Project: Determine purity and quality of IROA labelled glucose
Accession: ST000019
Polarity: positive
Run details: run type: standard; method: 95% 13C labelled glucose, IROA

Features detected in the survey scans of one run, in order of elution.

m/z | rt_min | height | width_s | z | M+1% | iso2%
363.160 | 0.86 | 7.9e5 | 4 | - | - | -
527.209 | 0.86 | 7.8e5 | 3 | - | - | -
144.056 | 0.86 | 4.5e5 | 1 | - | - | -
180.105 | 0.87 | 1.1e6 | 8 | - | - | -
468.202 | 0.87 | 1.0e6 | 4 | - | - | -
314.135 | 0.87 | 7.4e5 | 1 | - | - | -
127.076 | 0.87 | 4.0e5 | 2 | - | - | -
187.088 | 0.87 | 1.9e6 | 6 | - | - | -
435.131 | 0.87 | 1.6e6 | 4 | - | - | -
151.120 | 0.87 | 1.4e6 | 7 | - | - | -
407.177 | 0.87 | 1.2e6 | 2 | - | - | -
298.122 | 0.87 | 1.2e6 | 6 | - | - | -
345.149 | 0.87 | 1.0e6 | 3 | - | - | -
280.111 | 0.87 | 9.8e5 | 4 | - | - | -
380.167 | 0.87 | 9.6e5 | 3 | - | - | -
136.087 | 0.87 | 8.9e5 | 5 | - | - | -
284.064 | 0.87 | 7.5e5 | 3 | - | - | -
287.118 | 0.87 | 7.4e5 | 4 | - | - | -
269.061 | 0.88 | 2.0e6 | 3 | - | - | -
200.022 | 0.88 | 1.4e6 | 4 | - | - | -
101.039 | 0.88 | 8.5e5 | 6 | - | - | -
243.108 | 0.88 | 2.2e6 | 9 | - | - | -
219.087 | 0.88 | 2.0e6 | 6 | - | - | -
171.096 | 0.88 | 1.7e6 | 7 | - | - | -
306.131 | 0.88 | 1.5e6 | 4 | - | - | -
434.127 | 0.88 | 1.3e6 | 3 | - | - | -
158.090 | 0.88 | 1.3e6 | 8 | - | - | -
100.989 | 0.88 | 1.2e6 | 3 | - | - | -
333.140 | 0.88 | 7.7e5 | 3 | - | - | -
101.032 | 0.88 | 7.0e5 | 5 | - | - | -
305.128 | 0.88 | 6.6e5 | 4 | - | - | -
288.121 | 0.89 | 1.4e6 | 4 | - | - | -
134.060 | 0.89 | 1.2e6 | 3 | - | - | -
130.049 | 0.89 | 1.1e6 | 6 | - | - | -
382.211 | 0.89 | 1.1e6 | 5 | - | - | -
352.173 | 0.89 | 2.2e6 | 4 | - | - | -
218.102 | 0.89 | 2.2e6 | 7 | - | - | -
240.117 | 0.89 | 2.1e6 | 7 | - | - | -
362.176 | 0.89 | 1.8e6 | 5 | - | - | -
175.070 | 0.89 | 1.6e6 | 6 | - | - | -
